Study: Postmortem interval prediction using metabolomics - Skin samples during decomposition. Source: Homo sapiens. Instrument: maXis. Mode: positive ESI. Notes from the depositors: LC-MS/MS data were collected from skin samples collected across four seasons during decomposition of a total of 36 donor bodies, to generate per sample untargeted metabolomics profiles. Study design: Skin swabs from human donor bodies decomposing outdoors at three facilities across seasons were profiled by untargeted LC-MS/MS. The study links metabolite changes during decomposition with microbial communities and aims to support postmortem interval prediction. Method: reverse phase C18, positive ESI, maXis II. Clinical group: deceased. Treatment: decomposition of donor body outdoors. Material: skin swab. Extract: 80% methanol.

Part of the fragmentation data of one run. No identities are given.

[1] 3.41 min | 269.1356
85.0586:79 95.0418:87 95.0896:96 100.1124:96 128.0777:104 144.1055:72 147.1206:74 173.0263:74 179.0945:77 215.0244:69 224.1553:124 229.0694:73 231.0627:69 234.0389:91 267.1250:154 267.1543:165 267.2048:78 269.1324:999

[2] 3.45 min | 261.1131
97.0211:747 97.0994:980 115.1336:747 125.0997:448 127.0389:653 130.1307:653 187.1485:681 199.2172:458 213.1429:635 224.0669:616 225.0260:551 225.1111:569 227.1682:448 242.1373:597 242.2312:635 243.1351:803 243.1626:999 245.1223:980

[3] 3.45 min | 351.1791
90.0555:205 155.0381:196 155.1015:284 179.0907:202 179.1139:228 191.1124:287 223.1306:275 235.0898:571 257.1552:231 278.1108:228 289.1765:214 314.2335:480 332.1942:598 332.2160:999 333.2176:340 334.1788:258 349.1689:469 349.2101:348

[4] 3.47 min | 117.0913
116.0451:28 117.0414:149 117.0674:203 117.0890:999

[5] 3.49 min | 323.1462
105.0263:128 113.0892:74 153.1369:96 167.0808:84 169.1174:91 197.1182:78 209.1060:76 265.0957:89 289.1566:75 304.1693:102 305.1776:82 306.2068:265 307.1928:120 317.0868:131 320.1066:91 321.1221:97 321.1812:217 323.1447:999

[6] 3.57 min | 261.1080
95.0720:39 109.1008:63 115.0647:37 118.0527:45 133.1052:63 134.0656:43 134.1020:46 143.1149:41 151.1079:114 152.1128:53 161.0938:63 169.1228:120 171.1023:36 215.1287:408 216.1325:48 244.0958:44 259.2160:68 261.1053:999

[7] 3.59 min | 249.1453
97.0962:101 161.1382:130 171.1174:64 193.0660:97 197.0059:103 205.0968:85 207.0960:76 213.1037:85 215.0205:103 229.0704:85 232.0615:89 232.9825:111 237.0769:78 245.0597:101 249.1442:999

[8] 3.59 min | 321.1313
95.0518:89 105.0336:112 115.0510:97 124.1102:109 161.0988:123 189.1059:88 223.1054:98 233.1523:84 253.1894:100 258.2158:85 259.1815:125 273.1134:108 277.1806:123 305.1905:90 306.2034:155 319.1477:144 319.2358:150 321.1317:999

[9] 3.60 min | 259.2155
99.0438:14 105.0313:14 107.0539:14 121.1037:14 130.0407:13 133.0978:14 142.1247:26 169.1233:17 178.1594:12 179.1056:23 198.1831:21 212.1960:16 213.1233:15 215.0256:17 215.1274:63 224.1273:13 242.1360:15 259.2166:999

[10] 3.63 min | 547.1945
133.0856:31 165.0954:25 172.1614:25 183.0257:27 219.1248:28 232.1491:35 233.0771:181 234.0823:49 236.1402:25 275.1880:25 337.1038:999 337.1779:39 338.0594:70 338.1056:260 339.1387:25 343.1153:27 388.2204:24 503.2848:28

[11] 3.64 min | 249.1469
99.0802:25 107.0841:31 130.0415:29 147.1154:25 171.1064:30 175.0440:32 188.1634:26 197.1157:46 201.9651:19 203.1442:26 215.0259:31 227.0933:23 230.1341:37 230.1628:27 231.1102:19 240.0672:34 249.1447:999

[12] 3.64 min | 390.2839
86.0634:393 133.0919:505 149.0216:477 168.0697:517 172.1352:937 173.1025:573 200.1590:657 213.1111:881 219.1022:528 233.0824:539 244.1433:421 245.1339:651 370.2559:393 371.1605:449 373.1949:500 374.2037:814 388.2214:999 388.2496:696

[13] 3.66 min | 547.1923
171.0769:24 184.1402:23 233.0807:166 235.1545:27 261.0967:32 280.1741:23 309.1813:25 323.1874:24 335.1884:32 337.1038:999 338.1068:189 339.1031:34 344.1418:22 369.1526:28 527.2666:25 545.1891:26 545.2618:39 545.3105:31

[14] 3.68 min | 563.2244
249.1095:237 250.1022:21 335.1334:20 335.1848:54 337.1030:999 337.1841:22 338.0383:28 338.1069:154 338.2051:22 339.1087:22

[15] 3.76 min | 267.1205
94.0809:444 113.0576:606 125.0962:640 140.0350:598 155.0727:546 189.1152:589 195.1753:768 203.0970:615 207.0926:478 210.1284:435 211.0953:905 211.1774:435 229.0405:495 230.1446:469 242.9962:461 247.0742:999 265.1469:666 265.2410:512

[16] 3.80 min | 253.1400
129.0811:51 147.0602:72 163.0690:82 188.1099:39 193.1114:45 199.1034:79 211.0883:49 223.1268:57 224.1088:67 235.1301:201 235.1662:79 236.0799:37 236.1786:70 237.1552:41 237.2076:87 247.0817:43 253.1378:999

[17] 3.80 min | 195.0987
102.0606:110 105.0705:114 108.0867:98 109.0921:136 113.1448:45 123.0988:104 133.0962:134 135.0854:90 151.1041:35 164.0351:112 168.0350:85 173.0088:67 177.1342:98 179.1036:90 195.0959:999

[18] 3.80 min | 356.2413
97.0422:724 99.0421:666 111.0446:974 144.0896:641 161.1293:666 166.0985:774 197.0389:749 197.0727:874 197.1217:666 228.1538:849 239.1225:999 251.0688:766 291.2005:691 298.2316:890 305.1679:724 338.2095:757 338.2462:816 354.2332:866

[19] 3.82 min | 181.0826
84.0828:52 91.0606:79 96.9739:54 105.0382:54 113.9628:57 116.0065:44 123.0393:73 135.0855:84 163.0698:172 176.0008:40 181.0859:999

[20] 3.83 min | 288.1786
99.0186:193 99.0818:220 107.0394:178 116.1039:184 153.0646:214 172.1002:180 172.1294:180 202.1430:244 214.0918:217 226.1801:241 229.1324:180 233.0881:178 239.0621:184 254.1420:238 270.1417:214 270.2094:999 271.1977:277 286.2145:253

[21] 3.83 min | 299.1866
95.0829:593 107.0492:518 113.0541:415 113.0942:798 151.0796:331 151.1087:500 167.1098:383 173.1364:336 193.0659:360 205.1631:341 225.0762:341 238.0928:341 280.1650:360 283.1341:850 283.1571:943 297.1531:700 297.2044:509 299.1850:999

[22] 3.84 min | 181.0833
105.0314:92 117.0600:97 124.9575:84 177.9812:203 181.0806:999

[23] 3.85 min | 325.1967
95.0449:159 99.0744:203 119.0872:263 129.0745:221 149.1265:174 165.0896:230 166.1228:218 169.0834:166 215.1317:203 259.0995:196 261.1489:191 284.2930:179 289.1822:689 291.1983:223 305.1795:164 307.1909:573 308.1837:250 323.1520:999

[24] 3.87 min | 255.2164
111.0827:221 117.0587:111 133.0979:117 135.1184:152 139.1194:117 145.0915:142 149.1257:144 163.0644:163 185.1025:113 196.1686:765 201.1322:127 213.1134:106 220.1469:108 235.0810:150 236.1463:236 239.1106:152 241.0937:123 255.2181:999

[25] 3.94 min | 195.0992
93.0695:49 95.0776:60 104.0519:44 121.0700:60 177.0713:53 177.0919:44 195.0960:999

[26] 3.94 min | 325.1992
197.1225:125 207.1384:127 233.1512:129 245.1580:183 247.1655:137 261.1832:281 263.1685:271 271.1810:139 279.2003:116 281.1785:194 289.1751:999 290.1766:169 291.1940:258 307.1546:331 307.1854:747 308.1956:184 309.1965:224 323.1791:270

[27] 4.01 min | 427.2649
175.1386:73 186.1156:85 187.0973:55 199.0855:55 209.1080:67 220.1089:55 226.1158:59 229.1958:68 241.1326:57 267.1604:59 297.2020:61 309.1385:59 353.2134:57 377.2261:65 425.1863:116 425.2182:234 425.2480:274 427.2652:999

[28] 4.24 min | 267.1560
94.9887:27 95.0904:42 96.0902:29 121.0164:27 125.0963:23 135.1215:28 139.1092:22 168.0705:30 179.1457:30 182.1176:30 245.0486:43 249.0693:22 249.1369:60 249.1659:27 250.1321:25 251.1438:23 251.1980:128 267.1552:999

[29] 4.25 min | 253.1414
105.0278:123 107.0820:167 115.0840:139 125.0957:186 149.0610:353 150.0818:132 165.0828:173 168.1464:151 179.0252:132 179.0640:148 183.1253:192 189.1126:176 203.0336:164 217.0323:123 235.1762:318 235.2110:148 237.1333:208 253.1399:999

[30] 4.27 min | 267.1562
81.0545:48 83.0683:56 85.0679:56 109.0967:55 115.0405:74 152.1116:47 160.1168:55 175.1172:47 203.1495:79 210.1679:63 223.1909:53 231.1201:47 237.1689:43 249.1520:45 249.1819:118 251.1978:214 261.1264:46 267.1531:999

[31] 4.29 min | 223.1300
93.0745:41 95.0778:45 105.0330:54 136.0823:46 157.0864:41 158.0991:41 165.1349:42 169.0074:66 169.0880:46 175.1149:43 177.1181:40 179.0663:48 187.1140:58 188.1179:40 203.0623:40 207.1389:59 209.0900:43 223.1276:999

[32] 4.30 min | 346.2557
119.0731:523 141.1272:999 163.0653:652 171.0985:628 172.0920:561 173.1193:476 184.1710:595 186.1162:771 188.1260:709 195.1009:485 209.1278:438 214.1429:947 275.1987:776 291.1821:856 293.2120:685 309.1976:652 326.2465:709 329.1997:428

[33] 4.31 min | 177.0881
159.0895:148 177.0896:999

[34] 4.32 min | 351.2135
93.0727:45 107.0844:27 110.0737:23 133.0575:25 149.0611:23 176.1206:23 183.1016:22 190.0885:31 195.0965:30 205.1286:24 233.0918:26 239.0864:22 240.0953:23 289.1826:31 317.1926:30 349.1541:43 349.1984:241 351.2102:999

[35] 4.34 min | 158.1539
111.0885:84 111.1020:51 116.0877:115 116.1059:109 158.1518:999

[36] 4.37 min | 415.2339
90.0456:145 130.1233:535 135.0788:157 139.1182:261 163.1033:177 173.1251:129 189.1137:368 210.1337:179 227.1227:159 230.2062:367 235.1412:235 238.1537:185 302.2336:339 397.2198:145 413.1873:134 413.2495:183 413.2806:199 415.2319:999

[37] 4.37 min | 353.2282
91.0576:39 191.0709:36 191.1538:35 217.0833:57 275.2147:34 283.0882:40 287.1783:43 292.2170:41 316.1703:44 317.2148:63 333.2080:81 334.2255:48 335.2211:62 336.2240:51 337.2464:37 351.0952:35 351.2139:775 353.2325:999

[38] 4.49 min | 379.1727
95.0843:93 99.0824:107 165.0861:143 189.1003:145 207.1228:101 209.0788:207 233.0803:177 237.0756:108 279.1323:152 299.1959:118 317.1369:133 335.1765:127 361.2459:95 377.1622:190 377.1959:190 377.2356:177 377.2947:97 379.1694:999

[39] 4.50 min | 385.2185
111.0819:197 165.0913:281 195.0958:932 209.1188:178 217.1042:185 221.1196:187 251.1794:197 252.1247:254 267.1098:535 292.2047:247 293.2107:178 295.2024:207 334.6867:182 365.2317:250 367.2285:197 371.1309:175 383.1963:999 383.2317:766

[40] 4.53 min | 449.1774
137.0502:151 164.1062:57 189.1112:59 196.1366:62 245.1405:66 276.1917:70 284.2044:55 284.2233:58 293.2150:59 311.2174:65 333.0942:72 335.2224:54 429.2411:118 430.2455:46 446.3008:82 447.2554:227 447.3061:187 449.1791:999

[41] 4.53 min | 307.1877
91.0535:418 105.0752:693 135.0488:386 173.1331:391 193.1203:587 201.1282:386 206.1663:396 223.1309:534 271.1695:381 273.1825:507 279.1628:386 288.1625:471 289.0367:449 289.1804:598 291.1635:804 291.1927:999 305.1348:391 305.1732:687

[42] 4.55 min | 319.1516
137.0948:62 138.0677:52 151.0700:50 155.0641:42 157.0822:48 157.0948:44 205.0258:37 215.1389:48 223.0363:52 241.1846:41 256.1653:44 258.1283:45 261.0845:55 275.1983:39 287.1982:55 301.2281:41 302.2005:43 319.1524:999

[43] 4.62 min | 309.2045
127.1124:122 149.0919:145 177.1281:205 233.1561:153 245.1998:158 263.1640:151 273.1517:191 275.1982:182 289.1802:146 290.1772:134 290.2123:119 291.1609:210 291.2006:459 292.2064:131 293.2044:500 307.1498:157 307.1910:320 309.2014:999

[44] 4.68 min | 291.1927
94.0767:167 100.0868:181 107.0488:137 111.1236:137 113.0965:158 135.0872:146 161.0976:218 175.1127:276 192.0137:144 195.0873:169 223.1270:148 235.1155:227 235.2104:148 271.2273:174 275.1833:197 275.2077:204 289.1826:280 291.1906:999

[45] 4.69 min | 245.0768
101.0725:408 108.0710:580 139.0527:688 146.1034:688 146.1212:999 156.0790:494 163.0844:387 165.0589:494 192.1098:505 226.0260:312 226.1724:742 226.1968:484 228.1048:559 228.1759:494 229.1114:484 229.1434:440 235.9692:183

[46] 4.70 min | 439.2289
99.0853:57 101.0580:44 149.0776:50 211.0905:58 225.1105:43 227.1203:43 237.1476:48 245.1978:47 249.1305:47 291.1977:50 351.1858:51 407.1464:46 419.2382:85 420.2520:50 423.2465:43 437.2472:143 437.2744:127 439.2297:999

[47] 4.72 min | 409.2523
97.0681:62 113.0399:50 141.0914:30 153.0899:32 177.1629:30 229.1374:43 249.1030:30 251.1378:31 293.1193:32 294.2177:34 311.2243:31 387.1435:46 390.2985:31 391.2584:38 407.1995:173 407.2426:187 407.3352:34 409.2546:999

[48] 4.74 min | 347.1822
149.0658:409 163.1088:309 164.0806:327 171.0952:281 181.1203:441 184.1117:291 187.1018:281 213.0965:295 216.0763:286 217.0861:373 260.1826:332 265.1822:477 295.2271:281 327.2235:313 328.2050:318 329.0709:322 330.2445:272 345.1617:999

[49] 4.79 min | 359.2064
91.0526:131 125.0971:135 135.0683:126 144.1128:119 153.0728:263 153.0917:400 161.0979:170 163.0759:123 168.1313:157 171.0863:178 189.1134:999 213.1124:205 293.2020:131 297.1977:169 339.2178:122 341.1886:400 357.2711:162 357.3020:133

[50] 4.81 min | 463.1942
169.0922:35 199.1132:45 227.1279:38 233.0827:70 243.0858:47 245.1385:46 250.1490:38 255.1590:100 261.1109:35 347.1107:85 432.2715:42 443.2350:43 443.2704:84 460.3192:87 461.2500:78 461.2896:47 461.3445:61 463.1936:999

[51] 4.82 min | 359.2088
97.1063:351 105.0372:390 106.0499:311 153.0900:387 163.0778:999 168.1041:662 169.0923:677 169.1040:734 175.1147:290 189.0963:297 225.1075:362 244.0793:294 279.2071:451 330.1818:304 342.2669:330 343.1905:337 349.7100:322 357.2335:548

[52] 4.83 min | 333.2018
109.1039:14 113.0966:13 143.0726:15 149.0636:35 150.0613:13 163.0609:13 209.1581:15 211.1376:16 241.1253:14 249.2068:16 277.2098:18 279.2310:102 294.2177:15 295.2439:21 297.1861:16 317.1868:13 331.1790:13 333.2014:999

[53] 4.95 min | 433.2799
93.0719:30 125.0964:30 135.0811:21 137.0461:611 139.1169:28 153.0778:23 189.1039:26 233.0768:32 261.0832:23 277.1341:22 279.2270:63 343.2271:24 414.3030:24 415.2719:238 416.2649:93 431.2300:77 431.3288:23 433.2786:999

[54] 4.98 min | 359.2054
95.0747:141 99.0795:486 125.0947:218 135.0747:156 153.0844:158 163.0782:179 179.1100:222 189.1114:999 197.1140:317 225.1089:131 321.2459:156 339.2624:139 340.2802:129 341.1393:179 341.1993:847 342.2021:178 357.2489:125 359.2091:778

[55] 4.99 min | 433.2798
125.0420:168 125.0920:318 137.0440:945 139.0424:305 149.0657:209 163.1071:204 187.1079:178 219.1866:186 229.0741:219 235.1269:281 277.2190:173 292.1945:183 399.2773:191 415.2758:243 430.2908:170 431.2117:284 431.2576:359 433.2798:999

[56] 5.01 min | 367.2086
195.0996:116 207.0984:101 223.0957:71 229.1422:85 243.0895:76 249.1099:60 275.1955:87 277.2208:61 279.1193:76 292.2133:68 293.1366:62 333.2046:230 351.2100:64 351.2406:78 365.1345:999 365.2058:133 365.2334:109 367.2047:497

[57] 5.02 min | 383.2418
109.0982:145 142.9795:137 149.0529:130 193.1165:139 198.2184:265 215.0687:125 215.1159:145 263.2013:147 291.1685:125 291.2304:125 295.1494:126 297.1349:145 365.2375:999 367.1940:151 367.2241:184 381.1330:185 381.1892:649 381.2769:144

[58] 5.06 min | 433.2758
91.0534:110 103.0237:108 109.1021:108 137.0447:999 173.1135:108 233.0840:209 249.1379:112 260.1556:117 261.1559:145 276.1550:113 278.1665:128 288.0794:108 293.2041:117 318.1015:166 415.2704:143 418.2673:163 431.2437:210 431.3275:117

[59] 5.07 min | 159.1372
87.0468:58 89.0589:270 93.0708:28 101.0600:30 103.0768:135 104.0738:20 105.0240:20 117.0946:28 121.0891:16 123.1180:50 124.1158:16 141.1276:18 159.1358:999

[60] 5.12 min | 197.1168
81.0343:155 91.0538:102 97.0670:76 107.0452:41 135.0834:74 136.0922:56 143.0817:66 161.0900:167 178.9231:59 179.0727:96 179.1059:546 180.0579:74 181.1181:113 197.1148:999

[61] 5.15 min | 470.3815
109.1012:43 152.1072:42 153.1290:23 170.1169:378 171.1172:35 184.0707:74 188.1264:299 189.1322:45 229.1422:44 233.0806:34 261.1105:115 277.2115:23 283.1244:28 283.1530:50 295.2327:24 468.2490:34 468.3256:32 470.3834:999

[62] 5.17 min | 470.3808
109.0974:67 151.0780:77 168.1453:61 170.1149:147 184.0682:98 186.1415:64 188.1242:315 233.0685:88 261.1086:203 277.2174:110 298.2720:84 425.3524:62 433.2577:59 453.2651:70 468.2173:66 468.2802:158 468.3393:117 470.3817:999

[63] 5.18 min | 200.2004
91.0099:60 95.0856:76 109.0944:47 130.1203:131 135.1237:43 159.1381:57 200.1979:999

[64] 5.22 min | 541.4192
102.0532:91 130.0536:124 130.1124:85 148.0611:127 172.1313:68 195.1007:85 197.1188:90 233.0789:64 261.1156:105 266.2647:79 295.2176:90 311.1572:73 351.1725:72 521.3350:67 524.3037:64 539.2832:125 539.3114:117 541.4208:999

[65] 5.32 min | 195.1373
79.0537:65 81.0711:72 93.0510:66 93.0749:132 95.0806:100 107.0582:53 107.0901:111 111.0607:64 125.0611:73 133.1013:136 135.1140:121 149.1035:107 149.1297:350 154.0943:53 159.1083:93 177.0745:83 177.1326:128 195.1351:999

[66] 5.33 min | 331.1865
81.0694:33 121.1039:24 125.0942:23 149.0602:59 166.1293:23 173.1116:23 173.1257:24 193.1179:25 195.1351:49 196.1429:28 277.2159:126 278.2195:57 293.2137:47 295.2219:62 296.2337:24 311.2023:43 329.2358:36 331.1861:999

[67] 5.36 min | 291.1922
86.0401:71 108.0571:60 117.0709:84 123.0823:142 133.0790:55 151.1054:70 175.1116:74 177.1251:59 189.1242:87 191.1047:53 193.1148:105 211.2055:60 223.1319:94 245.1839:72 274.1899:112 275.1694:59 275.1990:95 291.1908:999

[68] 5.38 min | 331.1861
121.0963:13 137.0961:16 139.1123:22 149.0264:12 149.0596:71 173.1178:23 179.1035:11 195.1378:28 213.1425:14 249.2174:13 277.2130:54 278.2179:15 293.2108:16 295.2263:42 311.2231:18 312.2069:15 329.2180:11 331.1853:999

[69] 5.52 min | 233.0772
93.0690:28 95.0845:34 99.0847:37 105.0690:33 109.1054:31 135.0704:26 137.1379:27 151.1141:28 161.1165:33 175.1509:8 217.1916:105 218.0252:17 233.0773:999

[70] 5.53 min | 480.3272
95.0857:40 155.1043:60 163.0673:49 167.0696:43 264.1929:42 277.2058:44 282.2024:54 293.2022:95 309.2241:86 310.2375:53 311.2179:62 356.2413:47 462.3247:68 463.3202:43 464.3376:46 477.2889:41 478.3189:138 480.3279:999

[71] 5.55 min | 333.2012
95.0371:30 95.0825:56 97.1041:28 105.0348:102 127.0733:24 130.0382:23 139.0792:25 149.0098:29 149.0597:451 150.0598:64 178.0918:27 187.1392:35 261.2191:26 265.1886:25 305.1674:28 309.1783:36 331.1883:48 333.2018:999

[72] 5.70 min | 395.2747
93.0615:41 112.9837:43 137.0567:45 139.0569:43 145.1040:44 167.0719:41 184.0837:41 224.1958:47 225.1334:41 245.0084:46 245.0568:168 251.1072:53 303.2086:45 304.2201:44 392.2281:46 393.1906:65 393.2568:268 395.2753:999

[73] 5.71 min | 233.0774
95.0861:63 101.0243:70 102.0232:22 107.0669:29 113.0955:32 120.0364:34 121.1012:24 133.0667:25 140.9876:16 149.1291:26 158.0914:37 167.0650:21 173.0866:16 178.1123:24 215.1837:19 217.1986:25 233.0764:999

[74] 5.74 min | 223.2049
83.0485:30 97.1041:68 108.0934:58 109.0918:74 113.0937:55 125.0974:263 136.9071:61 141.1162:23 141.1386:74 142.1116:32 142.1305:75 153.1212:95 205.1226:78 205.1512:51 205.1714:48 205.2070:51 223.2028:999
